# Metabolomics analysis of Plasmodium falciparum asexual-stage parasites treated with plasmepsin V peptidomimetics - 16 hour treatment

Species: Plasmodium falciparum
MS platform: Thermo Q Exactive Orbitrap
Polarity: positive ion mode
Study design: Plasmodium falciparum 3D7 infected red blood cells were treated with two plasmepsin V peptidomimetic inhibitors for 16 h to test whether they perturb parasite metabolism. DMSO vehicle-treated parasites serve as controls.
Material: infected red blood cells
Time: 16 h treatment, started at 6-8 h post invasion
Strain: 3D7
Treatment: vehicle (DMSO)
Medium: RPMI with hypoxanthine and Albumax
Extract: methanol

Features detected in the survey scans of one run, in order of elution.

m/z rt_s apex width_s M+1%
684.781 638 1.6e5 4 -
352.253 638 1.5e5 9 -
494.998 638 1.2e5 7 -
622.439 639 2.4e5 8 -
190.107 639 1.2e5 4 -
116.070 639 1.2e5 7 -
813.681 639 1.2e5 15 -
160.006 639 1.2e5 7 -
100.112 639 1.0e5 5 -
686.978 640 8.8e4 8 -
118.071 641 2.5e5 6 -
622.619 641 2.0e5 8 -
358.106 641 8.4e4 5 -
814.685 642 7.0e4 10 -
118.077 643 1.9e5 5 -
140.068 643 1.0e5 12 -
349.766 643 9.2e4 14 -
643.837 643 8.0e4 11 -
144.982 644 2.5e5 176 -
697.538 644 1.3e5 97 -
118.051 644 1.0e5 10 -
274.935 644 6.7e4 10 -
276.155 644 6.2e4 11 -
100.112 645 9.7e4 13 -
212.176 645 4.3e4 23 -
676.207 646 1.6e5 41 50
132.111 646 1.1e5 11 -
132.090 646 1.1e5 10 -
782.373 646 1.0e5 8 -
132.082 646 8.3e4 16 -
132.115 646 7.2e4 7 -
787.665 646 5.9e4 14 -
147.065 646 5.7e4 6 -
615.182 646 5.5e4 6 -
132.141 646 4.6e4 10 -
212.061 647 1.5e5 8 -
740.383 647 1.1e5 9 -
340.191 647 7.1e4 13 -
322.022 647 6.6e4 13 -
701.938 647 6.6e4 16 -
297.144 647 6.4e4 12 -
358.269 647 6.1e4 8 -
774.930 647 6.0e4 7 -
625.402 647 5.4e4 14 -
276.195 647 5.1e4 10 -
179.106 648 1.4e5 12 -
119.083 648 1.1e5 12 -
493.958 648 9.8e4 13 -
340.302 648 9.7e4 35 -
785.919 648 8.8e4 3 -
392.287 648 6.7e4 11 -
156.077 648 5.6e4 11 -
223.096 649 1.9e5 204 -
212.116 649 1.3e5 69 -
282.029 649 1.3e5 14 -
614.179 649 1.1e5 21 -
194.084 649 1.1e5 98 -
698.392 649 1.1e5 12 -
212.068 649 9.6e4 15 -
595.976 649 8.7e4 9 -
437.416 649 8.4e4 10 -
732.938 649 7.8e4 5 -
751.372 649 7.5e4 11 -
417.419 649 7.0e4 11 -
440.976 649 6.7e4 7 -
187.057 649 6.6e4 19 -
130.966 649 6.5e4 8 -
366.011 649 6.0e4 8 -
449.994 649 5.9e4 15 -
302.564 649 5.8e4 8 -
340.205 649 3.6e4 5 -
679.449 649 3.5e4 53 84
216.058 650 2.6e5 12 -
747.269 650 1.8e5 10 49
343.189 650 1.5e5 11 -
212.134 650 1.3e5 13 -
387.994 650 1.2e5 15 -
176.066 650 1.0e5 10 -
132.092 650 9.6e4 12 -
340.337 650 8.5e4 15 -
824.367 650 8.1e4 11 -
186.123 651 6.1e4 10 -
393.310 651 5.6e4 8 -
816.920 651 5.5e4 8 -
690.950 651 5.4e4 10 -
842.341 651 5.4e4 10 -
118.122 651 5.4e4 7 -
128.070 651 5.2e4 9 -
373.233 651 1.2e5 92 -
260.124 651 8.4e4 11 -
572.421 651 5.9e4 10 -
763.939 651 5.5e4 12 -
277.104 651 4.9e4 16 -
344.030 651 4.5e4 10 -
184.072 652 1.3e5 14 -
622.348 652 1.2e5 18 -
212.936 652 9.1e4 27 -
816.698 652 9.0e4 14 -
212.033 652 7.6e4 7 -
112.087 652 7.5e4 10 -
877.343 652 6.4e4 6 -
470.401 652 5.6e4 16 -
617.958 652 5.3e4 13 -
555.959 652 5.2e4 4 -
245.186 653 1.0e5 58 -
847.920 653 5.2e4 7 -
133.100 653 5.2e4 7 -
636.394 653 4.6e4 12 -
656.401 654 8.4e4 14 -
212.055 654 7.9e4 7 -
793.364 654 7.1e4 15 -
453.278 654 5.3e4 11 -
462.849 654 4.2e4 17 -
195.065 655 5.4e4 5 -
214.082 656 1.6e5 14 -
100.112 656 1.1e5 35 -
199.169 656 5.4e4 11 -
166.975 656 3.6e4 22 -
150.076 657 1.4e5 9 -
251.164 657 7.7e4 11 -
212.122 657 7.2e4 13 -
393.864 657 6.6e4 12 -
950.335 657 4.2e4 13 -
579.864 658 7.4e4 14 -
709.385 658 5.6e4 19 -
506.873 658 4.3e4 14 -
937.774 658 4.0e4 16 -
1094.747 658 3.6e4 7 -
1136.736 659 5.5e4 13 -
957.782 659 5.0e4 7 -
790.318 659 4.6e4 6 -
1114.756 659 4.6e4 12 -
342.265 659 4.6e4 9 -
669.435 659 4.2e4 12 -
340.329 659 4.1e4 11 -
183.102 659 3.5e4 35 -
800.810 660 1.7e5 59 -
413.859 660 1.1e5 25 -
456.351 660 6.8e4 16 -
1030.773 660 6.2e4 12 -
298.114 660 5.6e4 8 -
999.774 660 4.5e4 12 -
196.105 660 3.8e4 28 -
716.829 661 1.9e5 60 -
380.874 661 1.9e5 79 -
380.900 661 1.8e5 77 -
842.800 661 1.2e5 11 -
705.836 661 1.1e5 14 -
789.818 661 1.1e5 15 -
831.809 661 9.6e4 18 -
968.773 661 9.0e4 15 -
1052.755 661 8.0e4 19 -
862.809 661 6.9e4 18 -
247.092 661 5.7e4 9 -
184.064 661 5.3e4 16 -
656.166 661 5.3e4 3 -
208.938 661 4.3e4 9 -
302.564 661 4.3e4 16 -
340.314 661 4.1e4 15 -
990.755 661 4.0e4 15 -
304.248 661 4.0e4 8 -
622.711 661 3.6e4 10 -
318.899 662 2.7e5 80 -
548.865 662 1.9e5 71 -
663.846 662 1.0e5 22 -
873.800 662 6.8e4 15 -
727.818 662 6.2e4 12 -
915.791 662 4.3e4 8 -
906.771 662 4.3e4 8 -
760.420 662 4.3e4 6 -
102.128 662 4.0e4 17 -
104.053 663 1.7e5 6 -
738.810 663 7.8e4 15 -
622.439 663 7.1e4 14 -
442.901 663 6.3e4 13 -
156.077 663 6.2e4 8 -
811.800 663 5.0e4 10 -
895.781 663 4.9e4 10 -
435.854 663 4.0e4 14 -
590.855 664 8.8e4 24 -
684.379 664 6.9e4 23 -
946.790 664 6.2e4 13 -
979.763 664 4.6e4 10 -
95.060 664 4.2e4 10 -
615.181 664 3.9e4 36 -
685.827 665 6.8e4 13 -
405.199 665 3.9e4 10 -
1010.764 666 5.4e4 19 -
592.800 666 5.1e4 13 -
124.087 666 3.9e4 14 -
212.128 667 1.1e5 14 -
222.112 667 6.4e4 17 -
340.203 667 6.0e4 11 -
530.828 667 3.8e4 17 -
331.755 668 1.4e5 12 -
833.348 668 4.8e4 5 -
694.846 669 1.4e5 65 -
234.015 669 8.0e4 12 -
150.069 669 6.5e4 9 -
339.978 669 5.4e4 6 -
495.882 669 5.0e4 8 -
221.092 669 4.9e4 10 -
216.030 669 4.9e4 11 -
157.060 669 4.6e4 8 -
150.042 669 3.7e4 5 -
162.112 670 3.0e5 14 -
150.071 670 9.5e4 9 -
174.112 670 9.1e4 14 -
299.986 670 6.5e4 13 -
150.036 670 6.2e4 12 -
405.950 670 5.8e4 12 -
236.180 670 5.2e4 10 -
613.932 670 4.8e4 11 -
172.040 671 3.3e5 8 -
464.882 671 1.8e5 65 -
214.118 671 9.4e4 29 -
650.263 671 5.2e4 9 -
718.364 671 5.0e4 8 -
614.809 671 4.8e4 31 -
665.381 671 4.4e4 15 -
622.350 672 9.5e4 8 -
684.580 672 8.6e4 16 -
760.351 672 5.8e4 7 -
130.966 672 5.7e4 9 -
190.107 672 5.5e4 15 -
623.390 672 5.1e4 11 -
102.055 672 5.1e4 10 -
177.091 672 4.6e4 15 -
272.233 672 4.5e4 16 -
765.225 672 4.3e4 12 -
634.379 672 4.0e4 11 -
231.185 672 3.8e4 18 -
791.357 672 3.4e4 15 -
138.055 673 2.9e5 11 -
230.247 673 1.3e5 55 -
622.527 673 9.8e4 7 -
194.022 673 8.3e4 7 -
212.062 673 7.4e4 10 -
212.123 673 7.1e4 13 -
227.152 673 6.5e4 12 -
257.151 673 5.3e4 5 -
193.143 673 5.2e4 13 -
361.145 673 4.5e4 8 -
452.359 674 5.2e4 10 -
466.843 674 4.2e4 13 -
340.327 675 8.1e4 6 -
150.078 675 7.6e4 6 -
822.792 675 5.6e4 45 -
172.116 675 4.2e4 5 -
144.081 675 3.7e4 11 -
1010.766 677 6.7e4 3 -
249.061 677 5.9e4 14 -
227.079 678 2.4e5 15 -
231.134 678 4.2e4 14 -
186.112 678 2.5e5 16 9
155.054 678 6.2e4 12 -
256.079 679 1.1e5 15 -
590.854 679 7.6e4 18 -
243.053 679 3.8e4 8 -
251.069 680 2.6e5 16 -
601.846 680 6.7e4 19 -
212.061 681 9.2e4 15 -
340.191 681 6.8e4 6 -
227.138 681 5.1e4 14 -
175.119 681 3.9e4 27 -
142.086 681 3.3e4 6 -
486.867 682 1.2e5 56 -
358.893 682 6.2e4 23 -
133.072 682 5.8e4 13 -
811.801 682 4.9e4 17 -
530.828 682 4.3e4 9 -
286.114 682 4.3e4 25 -
915.791 683 4.2e4 9 -
895.782 683 4.1e4 10 -
362.022 683 4.0e4 41 -
188.091 683 3.7e4 8 -
990.756 683 3.7e4 14 -
592.834 683 3.3e4 7 -
592.802 684 6.3e4 12 -
213.122 684 3.7e4 25 -
747.828 685 1.0e5 13 -
212.068 685 5.8e4 12 -
95.060 685 5.3e4 7 -
340.204 685 4.4e4 13 -
632.846 686 2.0e5 72 -
884.792 686 1.4e5 55 -
424.863 686 1.1e5 55 -
926.784 686 6.6e4 10 -
170.081 686 4.8e4 7 -
215.139 686 3.4e4 13 -
279.158 687 1.7e5 208 -
621.855 687 1.2e5 19 -
579.864 687 8.2e4 25 -
462.349 687 7.6e4 9 -
251.164 687 7.2e4 24 -
537.874 687 6.2e4 6 -
506.873 687 6.1e4 9 -
247.094 687 5.9e4 12 -
475.872 687 5.8e4 5 -
342.265 687 5.5e4 12 -
127.050 687 5.4e4 4 -
495.881 687 5.2e4 5 -
422.890 687 4.0e4 3 -
212.015 687 3.9e4 26 -
486.836 688 7.8e4 38 -
409.153 689 4.4e4 10 -
446.845 690 2.5e5 72 -
570.847 690 1.2e5 57 -
778.828 690 1.1e5 62 -
676.809 690 6.2e4 18 -
252.928 691 1.2e5 83 -
268.072 692 8.6e4 18 -
497.336 692 4.4e4 39 -
1136.736 692 3.5e4 15 -
654.828 693 1.1e5 30 -
674.836 693 1.0e5 26 -
100.112 693 8.9e4 7 -
198.148 693 6.6e4 15 -
332.257 693 5.9e4 7 -
362.240 693 4.5e4 8 -
758.819 694 1.1e5 21 -
552.810 694 1.1e5 42 -
145.047 694 7.4e4 9 -
643.837 694 6.7e4 27 -
198.099 694 4.6e4 11 -
340.881 695 3.3e5 79 -
526.883 695 2.7e5 76 -
198.142 695 1.1e5 13 -
198.139 695 8.3e4 8 -
968.774 695 8.2e4 22 -
915.795 695 6.3e4 9 -
766.802 695 4.7e4 10 -
95.060 696 1.4e5 16 -
130.159 696 6.9e4 16 -
462.349 696 6.1e4 10 75
200.129 697 1.1e5 11 -
340.326 697 7.3e4 8 -
227.212 697 4.9e4 8 -
957.781 697 3.8e4 16 -
302.565 697 3.4e4 9 -
615.182 697 3.4e4 11 -
220.105 698 2.6e5 16 -
160.133 698 7.7e4 11 -
769.810 698 5.4e4 10 -
559.854 698 5.3e4 6 -
610.864 699 1.4e5 68 -
358.918 699 1.3e5 66 -
340.302 699 9.0e4 30 -
145.097 699 4.8e4 20 -
937.774 699 4.6e4 20 -
402.882 700 2.0e5 67 -
198.093 700 9.8e4 14 -
442.900 700 7.6e4 22 -
340.193 700 7.4e4 6 -
352.117 700 5.7e4 11 -
227.139 700 5.1e4 8 -
227.215 701 5.7e4 12 -
212.052 701 4.8e4 6 -
413.790 702 9.2e4 27 -
294.206 702 4.3e4 14 -
612.835 702 3.7e4 10 -
230.139 703 3.9e4 17 -
212.068 704 7.8e4 15 -
508.846 704 7.1e4 8 -
658.773 705 7.0e4 13 -
189.123 707 2.8e5 16 -
245.082 707 2.1e5 36 -
144.102 707 8.7e4 15 -
340.327 707 8.5e4 9 -
168.065 707 8.5e4 20 -
340.203 707 5.8e4 16 -
187.079 707 5.8e4 14 -
250.188 707 5.3e4 5 -
374.857 707 4.0e4 20 -
212.012 707 3.8e4 8 -
212.128 708 1.2e5 9 -
212.122 708 8.4e4 15 -
144.065 708 5.0e4 11 -
227.130 708 4.9e4 8 -
227.086 708 4.3e4 12 -
453.449 708 4.1e4 7 -
308.091 708 3.5e4 16 -
112.087 709 5.2e4 7 -
412.795 710 4.4e4 9 -
462.851 710 4.2e4 13 -
387.247 710 3.5e4 10 -
212.112 711 9.8e4 7 -
227.137 711 3.7e4 11 -
126.055 712 9.0e4 34 -
814.684 712 3.5e4 35 -
212.016 712 4.6e4 12 -
192.123 713 2.8e5 16 7
260.053 713 1.8e5 39 -
189.073 713 1.5e5 15 -
465.168 713 1.1e5 18 -
230.113 713 8.9e4 22 -
167.091 713 7.4e4 12 -
682.519 714 5.5e4 5 -
327.008 714 5.5e4 16 -
158.154 714 4.8e4 9 -
